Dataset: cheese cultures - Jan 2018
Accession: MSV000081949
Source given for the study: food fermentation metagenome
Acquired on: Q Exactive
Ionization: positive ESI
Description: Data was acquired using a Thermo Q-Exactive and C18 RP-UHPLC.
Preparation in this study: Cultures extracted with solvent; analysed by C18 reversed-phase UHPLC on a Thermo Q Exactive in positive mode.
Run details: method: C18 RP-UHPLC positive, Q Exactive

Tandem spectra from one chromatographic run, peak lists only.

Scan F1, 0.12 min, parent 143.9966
[56.965,3]
[79.018,6]
[84.960,100]
[88.023,5]
[97.007,8]
[102.013,2]
[102.970,21]
[120.023,29]
[120.981,9]
[121.966,6]
[122.019,52]

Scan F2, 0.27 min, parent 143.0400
[56.965,3]
[70.013,5]
[72.937,5]
[78.997,3]
[79.018,29]
[84.960,100]
[88.023,18]
[90.948,3]
[97.008,16]
[102.013,6]
[102.970,21]
[113.964,4]
[118.968,3]
[120.023,89]
[120.981,8]
[143.040,3]

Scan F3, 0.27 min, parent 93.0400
[53.039,3]
[56.965,11]
[60.958,26]
[64.955,2]
[65.062,2]
[71.029,100]
[80.034,20]
[84.960,2]

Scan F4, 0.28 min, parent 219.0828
[62.982,11]
[82.945,2]
[86.993,8]
[159.050,79]
[177.061,43]
[202.056,6]
[219.083,100]

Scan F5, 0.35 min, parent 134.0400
[56.965,5]
[74.938,5]
[75.935,4]
[78.997,7]
[84.960,24]
[92.948,3]
[93.012,6]
[97.008,41]
[98.096,3]
[102.013,8]
[102.970,5]
[111.023,72]
[115.964,5]
[116.107,2]
[116.962,2]
[120.023,100]
[120.981,2]
[134.039,42]

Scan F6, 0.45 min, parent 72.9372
[53.039,2]
[55.055,60]
[55.935,13]
[56.050,2]
[56.058,2]
[57.058,16]
[62.990,1]
[72.937,100]

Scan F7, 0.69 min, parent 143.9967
[56.965,2]
[78.997,3]
[79.018,6]
[84.960,100]
[88.023,3]
[97.007,12]
[102.013,3]
[102.970,22]
[120.023,36]
[120.981,10]
[121.966,6]
[122.019,61]
[143.997,2]

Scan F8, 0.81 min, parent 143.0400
[56.943,2]
[56.965,3]
[70.013,3]
[72.937,8]
[78.997,4]
[79.018,16]
[84.960,100]
[88.023,11]
[90.948,4]
[97.007,16]
[102.013,7]
[102.970,20]
[113.964,6]
[120.023,88]
[120.981,8]
[131.974,3]
[143.040,3]

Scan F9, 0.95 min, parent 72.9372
[53.039,2]
[55.055,79]
[55.935,14]
[56.050,2]
[56.058,3]
[57.058,16]
[60.958,2]
[61.011,2]
[62.990,2]
[72.937,100]

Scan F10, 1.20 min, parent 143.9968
[56.965,4]
[70.013,2]
[78.997,3]
[79.018,17]
[84.960,100]
[88.023,10]
[97.008,10]
[102.013,3]
[102.970,20]
[120.023,29]
[120.981,9]
[121.966,6]
[122.019,50]
[125.986,2]
[143.997,2]

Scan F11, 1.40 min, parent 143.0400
[56.943,3]
[56.965,4]
[70.013,4]
[72.937,10]
[78.997,3]
[79.018,29]
[84.960,100]
[88.023,18]
[90.948,4]
[97.008,16]
[102.013,7]
[102.970,21]
[113.964,8]
[118.967,2]
[120.024,87]
[120.981,8]
[131.974,4]
[143.040,3]

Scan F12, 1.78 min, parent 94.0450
[56.965,3]
[64.955,2]
[71.029,100]
[72.028,3]
[80.034,27]

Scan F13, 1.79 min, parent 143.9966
[56.965,3]
[78.997,2]
[79.018,15]
[84.960,100]
[88.023,8]
[97.007,10]
[102.013,2]
[102.970,20]
[120.023,28]
[120.981,9]
[121.966,5]
[122.019,56]

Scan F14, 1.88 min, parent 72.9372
[55.055,97]
[55.935,17]
[56.058,3]
[57.058,21]
[61.011,2]
[62.990,2]
[72.937,100]

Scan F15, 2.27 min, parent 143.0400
[56.965,3]
[70.013,4]
[72.937,8]
[78.997,5]
[79.018,24]
[84.960,100]
[88.023,13]
[90.948,4]
[97.007,19]
[102.013,8]
[102.970,22]
[113.964,7]
[118.968,2]
[120.023,96]
[120.981,8]
[131.974,3]
[143.040,3]

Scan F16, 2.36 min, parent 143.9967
[56.965,3]
[79.018,13]
[84.960,100]
[88.023,8]
[97.007,10]
[102.970,22]
[120.023,29]
[120.981,9]
[121.966,5]
[122.019,57]
[125.986,2]

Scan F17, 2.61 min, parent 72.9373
[53.039,2]
[55.055,100]
[55.935,13]
[56.050,2]
[56.058,6]
[57.058,24]
[61.011,5]
[62.990,2]
[72.937,91]

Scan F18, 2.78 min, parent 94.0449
[56.965,6]
[71.029,100]
[72.028,6]
[80.034,23]

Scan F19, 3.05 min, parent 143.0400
[56.965,5]
[70.013,8]
[72.937,5]
[78.997,4]
[79.018,46]
[84.960,100]
[88.023,31]
[90.947,3]
[97.007,18]
[102.013,7]
[102.970,20]
[113.964,5]
[118.968,2]
[120.023,96]
[120.981,9]
[125.986,2]
[131.974,2]
[143.039,4]

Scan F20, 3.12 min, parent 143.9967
[56.965,2]
[78.997,3]
[79.018,7]
[84.960,100]
[88.023,5]
[97.008,13]
[102.013,3]
[102.970,20]
[120.023,36]
[120.981,8]
[121.966,8]
[122.019,67]

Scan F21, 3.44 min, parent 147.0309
[55.935,3]
[64.928,11]
[70.958,3]
[88.952,17]
[88.969,5]
[97.007,42]
[105.954,8]
[120.024,17]
[122.019,27]
[123.023,13]
[123.964,81]
[124.015,100]
[128.950,39]
[128.971,4]
[130.008,15]
[130.029,3]
[142.026,12]
[147.031,10]

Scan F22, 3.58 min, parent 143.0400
[56.965,10]
[60.958,2]
[70.013,15]
[78.997,4]
[79.018,100]
[84.960,56]
[88.023,57]
[97.008,16]
[97.028,2]
[102.013,6]
[102.970,12]
[120.024,74]
[120.981,5]
[143.039,3]

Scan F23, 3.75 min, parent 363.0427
[84.960,13]
[106.961,4]
[123.878,4]
[149.896,4]
[180.045,8]
[198.055,4]
[208.040,21]
[226.050,15]
[232.928,7]
[317.036,8]
[323.054,6]
[335.048,31]
[337.250,4]
[337.343,4]
[353.059,100]
[353.100,5]
[354.060,7]
[363.043,57]

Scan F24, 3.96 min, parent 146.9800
[55.935,3]
[64.928,7]
[64.955,7]
[88.953,12]
[88.968,3]
[97.008,19]
[105.954,7]
[120.023,3]
[122.019,31]
[123.015,3]
[123.023,16]
[123.964,61]
[124.015,100]
[128.951,14]
[130.007,7]
[130.029,2]
[142.026,11]
[146.980,7]

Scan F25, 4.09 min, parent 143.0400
[56.965,10]
[60.958,4]
[70.013,16]
[78.997,3]
[79.018,100]
[84.960,46]
[88.023,53]
[97.008,14]
[97.028,3]
[102.013,6]
[102.970,9]
[120.023,71]
[120.981,4]
[143.040,3]

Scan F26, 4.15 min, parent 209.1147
[84.960,100]
[85.963,6]
[86.956,3]
[102.970,19]
[120.981,7]
[125.986,14]
[126.990,3]
[143.997,30]
[145.001,7]
[149.060,4]
[162.007,4]
[186.965,4]
[209.115,44]

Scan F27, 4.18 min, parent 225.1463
[84.960,48]
[101.950,21]
[102.970,4]
[119.961,5]
[128.143,3]
[137.971,7]
[141.959,4]
[143.997,28]
[156.976,6]
[159.969,5]
[160.917,4]
[160.987,16]
[162.007,62]
[178.998,4]
[180.018,6]
[193.158,3]
[201.973,5]
[225.146,100]

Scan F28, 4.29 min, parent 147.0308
[64.928,11]
[64.955,8]
[78.997,3]
[83.013,2]
[88.953,12]
[97.008,23]
[105.954,11]
[120.023,8]
[122.019,28]
[123.023,15]
[123.964,77]
[124.015,100]
[128.951,8]
[130.008,8]
[142.025,15]
[147.030,8]

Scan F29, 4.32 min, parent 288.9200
[84.960,19]
[90.977,100]
[101.030,4]
[131.859,5]
[140.108,4]
[161.935,4]
[220.935,30]
[224.895,7]
[242.907,21]

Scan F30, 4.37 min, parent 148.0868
[72.937,6]
[78.997,10]
[88.953,37]
[89.940,23]
[97.007,68]
[106.963,8]
[107.950,39]
[120.024,33]
[121.028,11]
[124.015,23]
[125.961,39]
[129.963,5]
[130.008,26]
[130.966,37]
[148.087,100]

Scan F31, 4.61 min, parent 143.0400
[56.965,10]
[60.958,7]
[70.013,18]
[78.997,3]
[79.018,100]
[84.960,37]
[88.023,61]
[97.007,12]
[97.028,3]
[102.013,5]
[102.970,8]
[120.023,66]
[120.981,3]
[143.039,3]

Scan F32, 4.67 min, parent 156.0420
[56.965,35]
[72.937,73]
[73.938,8]
[74.097,10]
[74.938,15]
[90.948,24]
[93.037,8]
[97.991,9]
[105.073,88]
[113.964,100]
[114.965,14]
[115.964,50]
[116.002,8]
[131.974,47]
[132.976,9]
[133.104,24]
[133.974,20]
[156.042,63]

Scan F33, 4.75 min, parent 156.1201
[56.965,44]
[72.937,18]
[73.938,7]
[74.097,9]
[74.938,18]
[77.042,6]
[93.036,8]
[97.991,13]
[105.073,100]
[113.964,14]
[114.966,13]
[115.964,59]
[116.002,9]
[130.063,6]
[131.974,10]
[132.976,9]
[133.104,25]
[133.974,22]

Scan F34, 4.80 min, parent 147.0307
[64.928,10]
[64.955,5]
[83.013,7]
[88.953,13]
[97.007,16]
[104.908,2]
[105.954,9]
[111.995,3]
[120.023,3]
[122.019,28]
[123.023,15]
[123.964,81]
[124.015,100]
[128.951,8]
[130.008,2]
[130.029,2]
[142.025,13]
[147.031,9]

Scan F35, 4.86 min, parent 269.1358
[84.929,6]
[204.934,12]
[269.136,100]

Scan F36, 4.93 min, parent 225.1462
[84.960,60]
[101.950,32]
[102.970,7]
[116.001,7]
[119.960,19]
[137.961,5]
[137.971,24]
[143.997,31]
[160.987,32]
[162.007,97]
[178.998,7]
[180.017,8]
[225.146,100]

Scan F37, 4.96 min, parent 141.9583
[56.965,9]
[58.961,2]
[60.045,2]
[60.958,5]
[70.013,14]
[72.937,3]
[79.018,100]
[88.023,61]
[97.008,5]
[97.028,3]
[100.024,4]
[102.013,2]
[102.034,2]
[113.964,3]
[118.967,6]
[120.023,30]

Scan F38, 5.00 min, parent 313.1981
[84.960,29]
[87.991,2]
[127.922,4]
[192.910,33]
[210.922,7]
[220.906,12]
[232.927,4]
[238.917,4]
[248.900,46]
[266.910,25]
[267.927,4]
[282.249,3]
[292.938,3]
[313.198,100]

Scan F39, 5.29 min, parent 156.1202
[56.965,22]
[72.937,7]
[74.097,4]
[74.938,12]
[77.042,10]
[87.062,5]
[92.948,3]
[93.037,7]
[97.991,7]
[105.073,100]
[113.963,7]
[114.966,5]
[115.964,39]
[116.002,4]
[128.089,6]
[132.976,4]
[133.104,25]
[133.974,13]

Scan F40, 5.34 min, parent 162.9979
[80.945,6]
[82.014,13]
[84.960,8]
[100.024,100]
[107.085,5]
[116.966,18]
[117.070,11]
[118.035,32]
[121.065,3]
[121.957,3]
[122.019,2]
[123.040,8]
[138.034,3]
[139.982,50]
[140.030,66]
[141.051,3]
[145.065,15]

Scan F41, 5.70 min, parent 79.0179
[52.019,1]
[56.965,14]
[60.045,1]
[61.011,22]
[62.019,5]
[63.998,63]
[67.510,2]
[79.021,100]

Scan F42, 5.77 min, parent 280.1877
[72.054,4]
[82.945,14]
[84.960,19]
[216.951,20]
[234.960,25]
[280.188,100]

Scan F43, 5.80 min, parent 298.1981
[81.019,100]
[84.960,6]
[94.026,31]
[95.085,13]
[108.042,7]
[113.008,9]
[122.058,7]
[136.073,6]
[150.089,6]
[164.105,16]
[178.121,6]
[232.929,27]
[233.931,21]
[236.163,23]
[250.938,17]
[251.941,19]
[252.938,6]
[298.200,5]

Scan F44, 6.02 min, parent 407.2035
[90.976,26]
[101.011,5]
[220.935,11]
[407.203,100]

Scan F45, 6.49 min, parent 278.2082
[52.050,4]
[64.000,4]
[80.948,68]
[90.976,6]
[213.922,24]
[267.882,5]
[278.208,100]

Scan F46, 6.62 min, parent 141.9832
[56.965,8]
[70.013,18]
[79.018,100]
[88.023,50]
[102.034,2]
[118.967,10]
[120.023,2]

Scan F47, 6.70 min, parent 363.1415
[63.898,2]
[81.958,2]
[99.044,11]
[147.087,2]
[167.994,2]
[235.112,2]
[293.917,2]
[363.142,100]

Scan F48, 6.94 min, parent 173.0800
[71.929,3]
[89.071,4]
[89.940,12]
[90.903,15]
[99.003,11]
[107.950,14]
[122.019,62]
[125.961,23]
[130.966,22]
[131.930,10]
[131.967,3]
[132.003,13]
[132.081,4]
[148.977,69]
[149.940,34]
[149.978,19]
[150.014,100]
[173.079,41]

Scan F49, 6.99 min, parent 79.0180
[61.011,24]
[62.019,6]
[62.990,2]
[63.998,63]
[79.021,100]

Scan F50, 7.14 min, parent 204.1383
[72.937,2]
[112.967,1]
[113.964,30]
[121.957,1]
[122.071,1]
[131.974,14]
[139.982,2]
[154.990,5]
[163.098,1]
[189.115,4]
[204.138,100]

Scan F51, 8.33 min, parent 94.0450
[53.039,4]
[53.998,17]
[54.034,13]
[62.024,2]
[67.054,3]
[71.029,100]
[72.028,6]
[80.034,32]

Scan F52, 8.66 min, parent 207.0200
[84.960,3]
[115.964,100]
[116.972,4]
[133.974,35]
[156.991,9]
[165.991,7]
[184.001,13]
[207.017,2]

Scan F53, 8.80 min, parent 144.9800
[62.929,18]
[103.955,12]
[120.965,3]
[121.966,100]
[144.982,12]

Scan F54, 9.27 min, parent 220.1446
[72.937,6]
[113.964,25]
[115.943,4]
[137.107,4]
[137.923,28]
[138.958,28]
[155.933,70]
[155.974,9]
[156.969,100]
[162.102,9]
[173.943,9]
[178.097,9]
[178.135,4]
[178.949,13]
[179.093,4]
[179.985,18]
[203.092,4]
[220.143,19]

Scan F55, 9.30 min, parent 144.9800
[62.929,18]
[103.955,12]
[120.965,2]
[121.966,100]
[144.982,12]

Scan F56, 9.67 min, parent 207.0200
[115.964,100]
[116.972,4]
[133.974,36]
[156.991,11]
[165.113,3]
[165.991,7]
[184.001,13]
[207.017,3]

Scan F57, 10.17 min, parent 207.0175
[84.960,3]
[115.964,100]
[116.973,4]
[133.974,37]
[138.980,2]
[156.991,12]
[165.113,5]
[165.991,7]
[184.001,12]
[207.017,2]

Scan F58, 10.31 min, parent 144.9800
[62.929,17]
[103.955,12]
[121.966,100]
[144.982,14]

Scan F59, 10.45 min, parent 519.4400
[57.070,14]
[69.963,5]
[72.950,7]
[85.100,9]
[168.934,6]
[177.054,100]
[213.076,7]
[374.946,7]
[472.215,7]
[519.438,93]

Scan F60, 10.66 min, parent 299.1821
[89.869,2]
[90.976,3]
[155.827,2]
[162.998,11]
[178.893,2]
[235.894,2]
[253.177,11]
[293.807,2]
[299.182,100]

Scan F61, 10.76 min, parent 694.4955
[57.070,41]
[64.978,5]
[350.915,6]
[383.138,33]
[439.205,53]
[495.265,100]
[551.330,53]
[607.387,26]
[663.450,18]

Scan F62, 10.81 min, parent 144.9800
[62.929,16]
[103.955,12]
[121.966,100]
[144.982,13]

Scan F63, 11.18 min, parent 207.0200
[84.960,3]
[115.964,100]
[116.972,4]
[133.974,36]
[156.991,13]
[165.113,5]
[165.991,8]
[184.001,14]
[207.017,3]

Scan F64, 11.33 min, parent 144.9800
[62.929,16]
[103.955,12]
[121.966,100]
[144.982,13]

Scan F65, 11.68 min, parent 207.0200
[115.964,100]
[116.972,4]
[133.974,37]
[156.991,11]
[165.113,4]
[165.991,7]
[184.001,13]
[207.017,2]

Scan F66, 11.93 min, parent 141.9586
[56.965,9]
[58.961,2]
[60.958,2]
[70.013,24]
[79.018,100]
[88.023,35]
[102.034,3]
[118.967,14]

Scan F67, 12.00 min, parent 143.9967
[56.965,10]
[60.958,3]
[61.008,2]
[62.929,2]
[70.013,24]
[79.018,100]
[81.014,2]
[84.960,9]
[88.023,34]
[102.034,2]
[103.955,2]
[120.023,2]
[121.966,17]
[122.019,12]

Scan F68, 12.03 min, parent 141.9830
[56.965,9]
[60.958,3]
[70.013,21]
[79.018,100]
[88.023,41]
[102.034,2]
[118.967,6]
[120.023,6]

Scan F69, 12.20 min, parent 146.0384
[62.929,4]
[64.928,3]
[88.968,2]
[97.008,9]
[103.955,2]
[104.008,3]
[105.954,3]
[121.966,18]
[122.019,100]
[123.023,5]
[123.964,23]
[124.015,4]
[128.951,8]
